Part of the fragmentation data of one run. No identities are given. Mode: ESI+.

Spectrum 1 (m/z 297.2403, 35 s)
strong (>30%): 297.2392
weak (<5%): 279.0659 265.2524 251.1446 247.2418 237.1283 219.1383 187.1111 135.1167 97.1011

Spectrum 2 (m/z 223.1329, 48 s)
strong (>30%): 223.1291
medium (5-30%): 205.1580 205.1212 191.1056 163.1477 163.1111 163.0748 149.0954 145.1004 117.0539

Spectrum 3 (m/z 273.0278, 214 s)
strong (>30%): 273.0269 158.0063 156.0109
medium (5-30%): 157.0145 108.0439
weak (<5%): 118.0230 116.0272

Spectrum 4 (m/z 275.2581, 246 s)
strong (>30%): 257.1896 257.1544 257.1179 243.1393 229.1215 215.1430 215.1068 201.1281 107.0703 89.0597

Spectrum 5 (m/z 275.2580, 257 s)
strong (>30%): 257.1879 257.1522 257.1172 215.1423 215.1050 197.1310 187.1107 161.0949 107.0693 89.0588

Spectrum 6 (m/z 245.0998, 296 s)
strong (>30%): 245.0987
weak (<5%): 227.1426 227.1062 217.1219 203.1065 199.1124 185.1324 185.0957 171.1158 157.1006

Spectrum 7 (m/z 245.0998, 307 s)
strong (>30%): 245.0987
weak (<5%): 227.1421 227.1050 217.1205 203.1052 199.1466 199.1114 189.1258 185.1311 185.0945

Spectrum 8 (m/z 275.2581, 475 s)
strong (>30%): 257.1887 257.1519 257.1158 243.1380 215.1419 215.1052 215.0327 159.1153 147.1154 107.0694

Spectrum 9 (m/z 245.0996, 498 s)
strong (>30%): 245.0983
weak (<5%): 227.1437 227.1075 217.1594 217.1236 203.1066 199.1120 185.1323 185.0968 171.1161

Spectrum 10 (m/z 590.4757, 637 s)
strong (>30%): 590.4777
medium (5-30%): 349.2533 348.2499
weak (<5%): 362.2661

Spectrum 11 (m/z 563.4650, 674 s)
strong (>30%): 563.4620
medium (5-30%): 295.2233
weak (<5%): 323.2560 297.2391 296.2265

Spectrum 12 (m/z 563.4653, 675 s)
strong (>30%): 563.4623
medium (5-30%): 295.2234
weak (<5%): 323.2543 296.2269

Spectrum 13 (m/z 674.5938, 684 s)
strong (>30%): 473.3044 433.2993 419.2886 410.7815 263.2364 245.2266 186.1282 133.0856 89.0595 65.0140

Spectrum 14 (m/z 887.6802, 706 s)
strong (>30%): 887.6748
weak (<5%): 684.8144 617.0766 535.7290 402.6841 363.2288 213.2591 172.8502 120.0359 93.0744

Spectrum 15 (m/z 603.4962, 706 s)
strong (>30%): 603.4935
weak (<5%): 362.2660 348.2489 67.0577 67.0540

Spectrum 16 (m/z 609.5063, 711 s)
strong (>30%): 609.5042
medium (5-30%): 283.2622
weak (<5%): 311.2918 255.2316

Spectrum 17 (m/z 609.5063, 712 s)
strong (>30%): 609.5042
medium (5-30%): 283.2623
weak (<5%): 316.2361 311.2930 255.2309

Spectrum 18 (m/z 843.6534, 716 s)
strong (>30%): 843.6497
weak (<5%): 93.9603 87.0180

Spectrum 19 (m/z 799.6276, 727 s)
strong (>30%): 799.6235
weak (<5%): 89.0693 88.9588

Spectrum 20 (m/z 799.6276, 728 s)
strong (>30%): 799.6232
weak (<5%): 595.3171 89.0688 88.9576

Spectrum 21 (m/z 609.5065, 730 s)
strong (>30%): 609.5032
medium (5-30%): 283.2619
weak (<5%): 311.2913 255.2305

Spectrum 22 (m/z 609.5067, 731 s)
strong (>30%): 609.5039
medium (5-30%): 283.2621
weak (<5%): 311.2919 282.2781 255.2306

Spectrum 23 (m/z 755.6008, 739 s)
strong (>30%): 755.5976
weak (<5%): 84.0658 83.9593 83.9542

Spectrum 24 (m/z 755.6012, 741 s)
strong (>30%): 755.5983
weak (<5%): 84.0660 83.9546

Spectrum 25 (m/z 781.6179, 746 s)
strong (>30%): 781.6141
weak (<5%): 472.1794 167.8330 86.9563

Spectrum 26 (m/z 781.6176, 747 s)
strong (>30%): 781.6133
weak (<5%): 341.2655 86.9564

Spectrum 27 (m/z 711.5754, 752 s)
strong (>30%): 711.5720
weak (<5%): 311.2938 79.0673 79.0627

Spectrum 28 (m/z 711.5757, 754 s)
strong (>30%): 711.5721
weak (<5%): 79.0672 79.0625

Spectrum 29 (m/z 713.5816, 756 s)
strong (>30%): 713.5791
weak (<5%): 209.9285 174.9802

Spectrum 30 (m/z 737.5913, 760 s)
strong (>30%): 737.5883
medium (5-30%): 81.9545
weak (<5%): 227.2007 82.0659

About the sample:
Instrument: LTQ Orbitrap Elite
Run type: pooled QC
Dataset: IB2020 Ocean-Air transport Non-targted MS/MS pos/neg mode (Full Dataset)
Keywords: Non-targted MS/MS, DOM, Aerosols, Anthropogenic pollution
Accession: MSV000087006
